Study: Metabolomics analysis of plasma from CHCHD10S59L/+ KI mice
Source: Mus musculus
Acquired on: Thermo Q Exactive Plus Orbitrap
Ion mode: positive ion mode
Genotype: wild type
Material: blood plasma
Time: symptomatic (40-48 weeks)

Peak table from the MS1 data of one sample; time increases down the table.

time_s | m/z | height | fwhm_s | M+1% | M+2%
644 | 290.135 | 2.2e6 | 4 | 13 | -
644 | 177.101 | 1.6e6 | 6 | - | -
644 | 130.098 | 1.2e6 | 6 | - | -
644 | 61.041 | 8.5e5 | 1 | - | -
644 | 115.087 | 3.6e6 | 5 | - | -
644 | 157.098 | 1.5e6 | 6 | 12 | -
644 | 351.200 | 1.4e6 | 5 | 15 | -
644 | 141.066 | 1.4e6 | 6 | - | -
644 | 133.098 | 1.3e6 | 6 | 7 | -
644 | 160.074 | 1.0e6 | 6 | - | -
644 | 374.171 | 5.2e5 | 6 | - | -
645 | 181.059 | 9.0e5 | 6 | - | -
645 | 158.093 | 8.1e5 | 6 | - | -
645 | 474.289 | 6.8e5 | 8 | 47 | -
645 | 74.097 | 7.7e5 | 6 | - | -
645 | 373.182 | 1.6e6 | 5 | - | -
645 | 61.041 | 9.7e5 | 3 | - | -
646 | 220.067 | 1.2e6 | 9 | 10 | -
646 | 574.314 | 1.6e6 | 12 | 28 | -
646 | 167.082 | 1.5e6 | 6 | - | -
646 | 187.144 | 6.5e5 | 6 | - | -
647 | 88.076 | 1.3e6 | 4 | - | -
648 | 230.151 | 2.7e6 | 5 | 11 | -
648 | 132.102 | 1.4e6 | 3 | - | -
648 | 269.150 | 1.2e6 | 6 | 16 | -
648 | 86.061 | 1.1e6 | 18 | - | -
650 | 83.061 | 1.1e6 | 6 | - | -
650 | 276.120 | 7.1e5 | 6 | 14 | -
650 | 258.128 | 6.4e5 | 4 | - | -
652 | 178.087 | 2.5e6 | 6 | 11 | -
652 | 74.097 | 9.3e5 | 34 | - | -
652 | 351.177 | 7.5e5 | 8 | - | -
652 | 477.309 | 6.3e5 | 5 | 35 | -
652 | 614.348 | 1.2e6 | 6 | 68 | -
653 | 262.104 | 6.3e5 | 4 | - | -
654 | 83.061 | 1.2e6 | 6 | 6 | -
654 | 229.119 | 1.4e6 | 4 | 12 | -
655 | 395.230 | 1.8e6 | 4 | - | -
656 | 147.077 | 3.5e6 | 5 | - | -
656 | 160.134 | 3.4e6 | 1 | 8 | -
656 | 114.067 | 3.3e6 | 3 | 5 | -
656 | 84.045 | 1.5e6 | 17 | - | -
656 | 88.076 | 1.3e6 | 18 | - | -
656 | 146.118 | 1.0e6 | 1 | - | -
656 | 223.989 | 6.7e5 | 2 | - | -
657 | 550.315 | 8.4e5 | 10 | 35 | -
657 | 594.342 | 6.6e5 | 9 | - | -
657 | 262.140 | 6.5e5 | 4 | - | -
657 | 188.036 | 3.7e6 | 4 | 6 | 6
657 | 492.237 | 5.7e5 | 4 | - | -
658 | 312.156 | 6.5e5 | 5 | - | -
658 | 260.125 | 2.4e6 | 4 | - | -
658 | 259.104 | 1.7e6 | 4 | - | -
659 | 566.311 | 1.0e6 | 14 | - | -
659 | 167.053 | 7.7e5 | 2 | - | -
659 | 482.253 | 6.6e5 | 4 | - | -
659 | 337.161 | 5.4e5 | 30 | - | -
659 | 75.027 | 3.1e6 | 6 | - | -
659 | 276.102 | 3.0e6 | 5 | 12 | 6
659 | 310.177 | 2.1e6 | 13 | 19 | -
659 | 201.124 | 1.9e6 | 5 | 11 | -
659 | 287.136 | 1.5e6 | 4 | 13 | -
659 | 145.098 | 1.3e6 | 6 | 10 | -
659 | 203.103 | 9.6e5 | 4 | - | -
659 | 455.140 | 3.3e6 | 4 | 22 | -
659 | 199.072 | 2.6e6 | 5 | 11 | -
659 | 240.068 | 1.8e6 | 3 | - | -
659 | 144.066 | 1.3e6 | 3 | - | -
659 | 614.348 | 1.2e6 | 4 | 63 | -
659 | 218.080 | 1.1e6 | 6 | - | -
659 | 61.041 | 1.0e6 | 13 | - | -
659 | 319.151 | 5.7e5 | 6 | - | -
660 | 106.087 | 1.8e6 | 218 | - | -
660 | 132.102 | 1.4e6 | 8 | - | -
660 | 74.061 | 1.0e6 | 196 | - | -
660 | 70.066 | 8.9e5 | 3 | - | -
660 | 511.057 | 1.1e6 | 5 | - | -
660 | 433.158 | 9.4e5 | 4 | - | -
660 | 584.068 | 7.5e5 | 4 | 28 | -
661 | 333.141 | 1.4e6 | 4 | 20 | -
661 | 563.090 | 1.2e6 | 4 | 20 | -
661 | 167.053 | 6.0e5 | 2 | - | -
662 | 138.055 | 2.1e6 | 5 | - | -
662 | 119.090 | 2.1e6 | 3 | - | -
662 | 61.041 | 8.9e5 | 4 | - | -
662 | 348.014 | 9.3e5 | 9 | - | -
662 | 336.193 | 7.5e5 | 6 | - | -
662 | 303.024 | 7.2e5 | 11 | 23 | -
662 | 141.959 | 5.5e5 | 15 | - | -
664 | 692.020 | 9.2e5 | 8 | - | -
664 | 708.041 | 8.3e5 | 6 | - | -
664 | 300.025 | 5.7e5 | 8 | - | -
664 | 268.130 | 1.0e6 | 5 | - | -
664 | 691.014 | 1.8e6 | 8 | - | -
664 | 182.986 | 1.1e6 | 19 | - | -
665 | 293.099 | 2.9e6 | 7 | - | -
665 | 289.151 | 5.9e5 | 4 | 13 | -
665 | 436.245 | 5.7e5 | 4 | 24 | -
665 | 273.120 | 7.6e5 | 4 | 12 | -
666 | 61.041 | 8.1e5 | 16 | - | -
666 | 474.227 | 9.1e5 | 6 | - | -
667 | 367.993 | 1.3e6 | 19 | - | -
667 | 220.082 | 1.0e6 | 19 | - | -
667 | 286.152 | 3.5e6 | 5 | 12 | -
669 | 338.157 | 3.3e6 | 24 | - | -
669 | 191.067 | 1.7e6 | 4 | - | -
669 | 592.327 | 9.7e5 | 30 | 33 | -
669 | 291.119 | 1.5e6 | 24 | - | -
669 | 273.109 | 6.3e5 | 23 | - | -
669 | 220.119 | 6.2e5 | 6 | - | -
669 | 384.216 | 1.1e6 | 5 | 17 | -
670 | 70.066 | 9.3e5 | 8 | - | -
670 | 231.098 | 3.0e6 | 4 | 9 | -
670 | 83.061 | 1.8e6 | 23 | - | -
670 | 320.146 | 9.1e5 | 21 | - | -
670 | 204.087 | 7.0e5 | 7 | - | -
670 | 464.242 | 5.1e5 | 6 | 22 | -
671 | 470.253 | 8.5e5 | 6 | 25 | -
673 | 130.050 | 2.8e6 | 12 | - | -
673 | 590.311 | 1.5e6 | 11 | - | -
673 | 84.045 | 1.3e6 | 61 | - | -
673 | 245.114 | 8.6e5 | 5 | - | -
673 | 188.056 | 1.3e6 | 4 | 9 | -
673 | 142.050 | 6.4e5 | 5 | - | -
674 | 244.130 | 2.2e6 | 5 | 12 | -
674 | 267.138 | 1.0e6 | 5 | - | -
674 | 271.152 | 7.6e5 | 5 | - | -
674 | 352.188 | 6.3e5 | 4 | 21 | -
674 | 217.130 | 6.2e5 | 6 | - | -
675 | 355.199 | 8.4e5 | 4 | - | -
675 | 273.120 | 9.7e5 | 4 | 13 | -
676 | 283.141 | 2.4e6 | 5 | 12 | -
677 | 452.242 | 5.5e5 | 5 | 22 | -
677 | 468.237 | 2.8e6 | 5 | 19 | -
677 | 146.118 | 1.6e6 | 6 | - | -
678 | 289.177 | 6.5e5 | 5 | 15 | -
678 | 568.326 | 2.6e6 | 6 | 27 | -
679 | 276.120 | 5.7e5 | 5 | - | -
679 | 261.145 | 5.5e5 | 4 | 12 | -
680 | 480.237 | 6.1e5 | 6 | 24 | -
680 | 454.221 | 5.3e5 | 10 | 25 | -
680 | 440.242 | 3.8e6 | 6 | 22 | -
680 | 287.136 | 1.5e6 | 4 | 12 | -
680 | 204.135 | 8.2e5 | 108 | - | -
680 | 300.156 | 6.5e5 | 11 | - | -
680 | 306.131 | 5.4e5 | 5 | - | -
680 | 604.409 | 5.3e5 | 5 | 40 | -
680 | 209.093 | 6.1e5 | 5 | 11 | -
680 | 198.088 | 1.4e6 | 5 | - | -
682 | 74.097 | 7.9e5 | 4 | - | -
682 | 270.146 | 5.2e5 | 5 | - | -
683 | 114.067 | 1.7e6 | 22 | 4 | -
684 | 70.066 | 9.6e5 | 12 | - | -
684 | 274.140 | 1.1e6 | 3 | - | -
684 | 70.066 | 1.0e6 | 3 | - | -
685 | 230.122 | 2.7e6 | 6 | - | -
685 | 275.661 | 7.3e5 | 3 | 30 | -
685 | 266.656 | 8.6e5 | 3 | 31 | -
685 | 192.102 | 5.3e5 | 6 | - | -
686 | 456.237 | 1.7e6 | 5 | 21 | -
686 | 294.130 | 3.5e6 | 6 | - | -
686 | 450.227 | 2.0e6 | 6 | 21 | -
686 | 112.076 | 6.4e5 | 43 | - | -
686 | 144.066 | 1.4e6 | 148 | - | -
687 | 61.041 | 8.5e5 | 7 | - | -
687 | 112.076 | 6.2e5 | 93 | - | -
688 | 144.982 | 1.6e6 | 5 | 5 | -
689 | 130.050 | 2.9e6 | 10 | - | -
689 | 160.134 | 2.9e6 | 7 | 8 | -
689 | 247.093 | 1.7e6 | 4 | - | -
689 | 70.066 | 9.9e5 | 2 | - | -
689 | 113.964 | 7.1e5 | 5 | - | -
689 | 102.055 | 6.6e5 | 2 | - | -
689 | 171.077 | 6.3e5 | 3 | - | -
689 | 159.077 | 2.0e6 | 5 | 8 | -
689 | 381.875 | 1.1e6 | 5 | - | -
689 | 170.118 | 1.1e6 | 5 | - | -
690 | 146.981 | 7.3e5 | 6 | - | -
690 | 353.183 | 7.1e5 | 4 | 18 | -
690 | 152.071 | 1.7e6 | 5 | 12 | -
690 | 70.066 | 7.8e5 | 3 | - | -
690 | 178.087 | 2.6e6 | 5 | 11 | -
690 | 61.041 | 8.4e5 | 28 | - | -
691 | 158.118 | 1.9e6 | 6 | - | -
691 | 111.056 | 5.3e5 | 7 | - | -
691 | 349.019 | 7.8e5 | 4 | - | -
691 | 273.120 | 1.4e6 | 4 | 10 | -
691 | 466.221 | 1.1e6 | 8 | 27 | -
692 | 448.211 | 1.9e6 | 5 | 24 | -
692 | 231.098 | 6.2e5 | 4 | - | -
693 | 198.053 | 1.6e6 | 5 | - | -
693 | 385.762 | 9.5e5 | 3 | 49 | -
693 | 70.066 | 7.3e5 | 5 | - | -
693 | 367.235 | 5.3e5 | 9 | 20 | -
694 | 283.141 | 1.3e6 | 5 | 13 | -
694 | 452.206 | 1.1e6 | 5 | 23 | -
694 | 98.985 | 6.1e5 | 8 | - | -
694 | 454.222 | 5.9e5 | 6 | 23 | -
694 | 175.108 | 5.9e5 | 7 | - | -
694 | 188.092 | 5.5e5 | 5 | - | -
694 | 438.226 | 3.5e6 | 6 | 22 | -
694 | 332.157 | 1.3e6 | 3 | 11 | -
694 | 561.067 | 6.0e5 | 6 | 24 | -
694 | 238.046 | 1.3e6 | 6 | - | -
696 | 339.204 | 9.2e5 | 5 | - | -
696 | 462.227 | 8.6e5 | 6 | 25 | -
696 | 466.267 | 7.1e5 | 4 | 28 | -
696 | 146.118 | 1.3e6 | 6 | 8 | -
696 | 213.107 | 1.0e6 | 5 | 6 | -
697 | 124.087 | 8.9e5 | 6 | - | -
697 | 592.326 | 5.6e5 | 9 | - | -
697 | 223.989 | 6.7e5 | 14 | - | -
698 | 426.226 | 1.5e6 | 6 | 18 | -
698 | 270.146 | 5.4e5 | 16 | - | -
699 | 260.140 | 7.4e5 | 13 | - | -
699 | 368.219 | 5.1e5 | 4 | - | -
699 | 70.066 | 7.2e5 | 21 | - | -
700 | 201.087 | 6.5e5 | 7 | - | -
701 | 83.061 | 1.7e6 | 26 | - | -
701 | 182.986 | 5.7e5 | 35 | - | -
701 | 608.321 | 1.1e6 | 11 | 29 | -
702 | 367.993 | 8.6e5 | 18 | 14 | -
702 | 139.098 | 6.1e5 | 11 | - | -
703 | 271.152 | 7.8e5 | 5 | - | -
703 | 436.211 | 5.1e5 | 5 | 23 | -
704 | 88.076 | 1.3e6 | 52 | - | -
704 | 141.066 | 1.7e6 | 5 | 7 | -
704 | 267.110 | 7.9e5 | 5 | - | -
705 | 198.088 | 2.1e6 | 5 | 8 | -
705 | 273.120 | 1.7e6 | 9 | - | -
705 | 74.097 | 7.9e5 | 29 | - | -
707 | 262.129 | 1.6e6 | 17 | - | -
707 | 283.141 | 7.5e5 | 7 | - | -
708 | 434.195 | 2.2e6 | 7 | - | -
709 | 259.104 | 2.0e6 | 4 | 12 | 3
709 | 330.142 | 1.7e6 | 9 | 14 | 4
709 | 184.074 | 5.8e5 | 6 | - | -
709 | 325.152 | 5.6e5 | 9 | - | -
710 | 269.125 | 1.4e6 | 5 | 14 | -
711 | 440.242 | 1.4e6 | 6 | 23 | -
711 | 438.190 | 5.1e5 | 5 | 22 | -
711 | 469.107 | 7.3e5 | 4 | 21 | -
712 | 440.206 | 7.1e5 | 5 | 25 | -
713 | 478.221 | 6.3e5 | 5 | 27 | -
713 | 367.235 | 5.1e5 | 12 | - | -
714 | 166.087 | 1.2e6 | 6 | - | -
715 | 189.124 | 1.5e6 | 5 | 10 | -
715 | 272.136 | 5.8e5 | 8 | 12 | -
716 | 383.205 | 2.1e6 | 6 | 17 | -
716 | 241.119 | 1.4e6 | 8 | 14 | -
716 | 399.207 | 6.9e5 | 6 | - | -
716 | 142.027 | 2.9e6 | 6 | 3 | -
716 | 407.186 | 1.5e6 | 4 | 22 | 6
716 | 323.136 | 5.0e5 | 4 | 18 | -
717 | 236.150 | 2.0e6 | 5 | 10 | -
717 | 570.342 | 2.1e6 | 8 | 29 | -
717 | 295.177 | 2.1e6 | 7 | - | -
717 | 294.146 | 2.0e6 | 4 | 16 | -
718 | 152.071 | 1.1e6 | 5 | 10 | -
718 | 414.216 | 2.2e6 | 7 | - | -
718 | 61.041 | 8.3e5 | 2 | - | -
719 | 88.076 | 1.2e6 | 3 | - | -
719 | 83.061 | 1.5e6 | 6 | - | -
720 | 286.123 | 1.3e6 | 6 | 18 | -
720 | 434.193 | 1.2e6 | 6 | - | -
720 | 260.054 | 1.0e6 | 5 | - | -
720 | 188.129 | 2.1e6 | 24 | - | -
720 | 450.188 | 6.8e5 | 5 | - | -
721 | 272.107 | 6.5e5 | 6 | - | -
721 | 468.237 | 3.0e6 | 6 | 23 | 4
722 | 454.221 | 6.1e5 | 13 | - | -
722 | 300.229 | 9.2e5 | 9 | 20 | -
722 | 61.041 | 8.0e5 | 4 | - | -
723 | 84.045 | 1.1e6 | 1 | 5 | -
723 | 371.230 | 6.8e5 | 9 | 19 | -
723 | 422.195 | 5.7e5 | 5 | 19 | -
723 | 147.077 | 2.5e6 | 5 | - | -
723 | 130.050 | 1.2e6 | 7 | 7 | -
724 | 275.161 | 3.6e6 | 4 | - | -
724 | 242.158 | 7.8e5 | 39 | - | -
724 | 298.102 | 1.4e6 | 5 | 12 | -
724 | 383.230 | 1.1e6 | 12 | 19 | -
724 | 70.066 | 5.8e5 | 79 | - | -
725 | 262.104 | 1.7e6 | 4 | 11 | 4
725 | 88.076 | 1.4e6 | 75 | - | -
725 | 426.190 | 5.7e5 | 6 | 23 | -
725 | 266.161 | 8.2e5 | 6 | 15 | -
726 | 420.179 | 1.3e6 | 6 | 20 | -
727 | 259.104 | 5.2e5 | 7 | - | -
729 | 271.130 | 2.4e6 | 7 | 13 | -
730 | 304.151 | 1.1e6 | 4 | 12 | 11
730 | 414.190 | 6.1e5 | 4 | 19 | -
731 | 305.146 | 9.8e5 | 4 | 13 | -
731 | 243.146 | 5.9e5 | 6 | 13 | -
731 | 339.167 | 8.4e5 | 4 | - | -
733 | 484.232 | 9.3e5 | 6 | - | -
733 | 436.245 | 5.3e5 | 8 | - | -
733 | 462.782 | 1.1e6 | 7 | 52 | -
735 | 282.115 | 5.4e5 | 10 | - | -
735 | 344.092 | 5.8e5 | 4 | 12 | -
739 | 410.195 | 5.1e5 | 5 | - | -
740 | 450.190 | 6.4e5 | 6 | 21 | -
740 | 119.090 | 8.9e5 | 65 | - | -
741 | 565.326 | 6.0e5 | 5 | - | -
743 | 414.190 | 3.6e6 | 5 | 19 | 3
743 | 412.174 | 9.2e5 | 6 | 21 | -
745 | 409.183 | 6.1e5 | 6 | - | -
745 | 424.211 | 5.8e5 | 5 | - | -
745 | 408.179 | 3.2e6 | 6 | - | -
746 | 205.082 | 3.2e6 | 5 | 8 | -
746 | 452.206 | 5.8e5 | 6 | - | -
746 | 393.170 | 5.5e5 | 4 | - | -
747 | 174.113 | 2.6e6 | 6 | 7 | -
747 | 61.041 | 8.7e5 | 67 | - | -
748 | 272.125 | 5.5e5 | 6 | 15 | -
749 | 343.162 | 5.3e5 | 8 | - | -
749 | 422.195 | 2.5e6 | 5 | - | -
749 | 242.114 | 6.3e5 | 5 | - | -
750 | 316.157 | 5.5e5 | 5 | - | -
750 | 423.199 | 5.2e5 | 5 | - | -
751 | 269.125 | 1.1e6 | 5 | - | -
751 | 259.141 | 5.2e5 | 6 | 12 | -
752 | 257.114 | 6.8e5 | 5 | - | -
753 | 372.262 | 5.4e5 | 7 | - | -
753 | 296.111 | 6.2e5 | 5 | 11 | -
754 | 276.156 | 1.3e6 | 5 | 10 | -
756 | 436.174 | 6.0e5 | 6 | 22 | -
756 | 297.157 | 5.8e5 | 5 | 15 | -
757 | 233.125 | 2.1e6 | 6 | 8 | -
757 | 330.142 | 9.9e5 | 5 | 14 | -
757 | 175.119 | 7.8e5 | 8 | - | -
757 | 212.044 | 2.1e6 | 5 | 5 | -
760 | 229.130 | 3.0e6 | 8 | 10 | -
762 | 230.151 | 1.7e6 | 5 | 11 | -
762 | 244.166 | 5.6e5 | 5 | - | -
762 | 266.160 | 1.1e6 | 6 | 15 | -
763 | 243.146 | 1.4e6 | 7 | - | -
763 | 339.204 | 6.0e5 | 14 | - | -
764 | 269.125 | 9.2e5 | 5 | - | -
764 | 400.174 | 9.0e5 | 5 | - | -
765 | 394.164 | 2.5e6 | 6 | - | -
765 | 259.141 | 5.9e5 | 8 | 12 | -
766 | 227.103 | 1.7e6 | 5 | 11 | -
767 | 410.195 | 7.7e5 | 5 | 18 | -
768 | 482.216 | 1.3e6 | 4 | 23 | -
768 | 454.185 | 9.7e5 | 5 | 16 | -
768 | 442.221 | 7.8e5 | 15 | - | -
769 | 438.190 | 1.5e6 | 5 | 19 | -
769 | 330.142 | 1.1e6 | 4 | 13 | 6
771 | 408.179 | 2.2e6 | 5 | 21 | -
771 | 328.153 | 1.8e6 | 6 | 13 | -
772 | 398.159 | 6.0e5 | 6 | - | -
773 | 84.045 | 6.8e5 | 32 | - | -
774 | 244.166 | 8.1e5 | 5 | 15 | -
775 | 168.077 | 2.0e6 | 28 | 8 | -
775 | 289.151 | 7.3e5 | 6 | - | -
775 | 295.113 | 5.4e5 | 6 | - | -
775 | 273.131 | 3.7e6 | 6 | 9 | -
776 | 263.136 | 1.0e6 | 7 | 12 | -
777 | 288.150 | 7.1e5 | 5 | - | -
778 | 296.111 | 8.1e5 | 5 | 12 | -
778 | 231.146 | 8.0e5 | 9 | - | -
780 | 112.076 | 5.5e5 | 3 | - | -
780 | 288.156 | 2.2e6 | 4 | 13 | -
781 | 402.128 | 1.2e6 | 8 | 18 | -
783 | 267.135 | 7.6e5 | 10 | - | -
784 | 288.150 | 6.1e5 | 5 | - | -
785 | 74.097 | 8.3e5 | 76 | - | -
785 | 300.131 | 2.2e6 | 7 | - | -
787 | 386.159 | 1.1e6 | 7 | 17 | -
787 | 112.076 | 6.1e5 | 3 | - | -
787 | 344.230 | 5.7e5 | 7 | - | -
788 | 217.155 | 1.1e6 | 6 | 12 | -
788 | 252.110 | 7.4e5 | 5 | 12 | -
788 | 174.135 | 5.8e5 | 10 | - | -
788 | 214.119 | 8.3e5 | 5 | 9 | -
788 | 163.116 | 6.6e5 | 7 | - | -
790 | 171.150 | 5.5e5 | 182 | - | -
790 | 382.164 | 2.9e6 | 6 | 16 | 3
791 | 244.166 | 7.9e5 | 6 | 16 | -
791 | 61.041 | 7.9e5 | 5 | - | -
792 | 111.075 | 5.6e5 | 2 | - | -
792 | 130.050 | 1.3e6 | 9 | - | -
792 | 112.076 | 5.9e5 | 2 | - | -
793 | 113.108 | 9.0e5 | 7 | - | -
793 | 369.214 | 2.3e6 | 7 | 20 | 3
794 | 245.114 | 6.0e5 | 9 | 16 | -
794 | 428.206 | 6.6e5 | 11 | - | -
795 | 315.081 | 6.4e5 | 3 | - | -
795 | 420.179 | 5.9e5 | 5 | 23 | -
795 | 293.099 | 1.6e6 | 3 | 17 | -
795 | 226.119 | 8.6e5 | 8 | - | -
795 | 171.077 | 6.4e5 | 11 | 9 | -
796 | 244.095 | 1.4e6 | 5 | 12 | -
796 | 305.125 | 1.1e6 | 8 | 16 | -
796 | 156.128 | 5.7e5 | 3 | - | -
797 | 510.082 | 1.6e6 | 4 | 14 | 49
797 | 82.053 | 8.0e5 | 3 | - | -
797 | 514.078 | 7.0e5 | 4 | 17 | -
798 | 273.131 | 7.5e5 | 5 | - | -
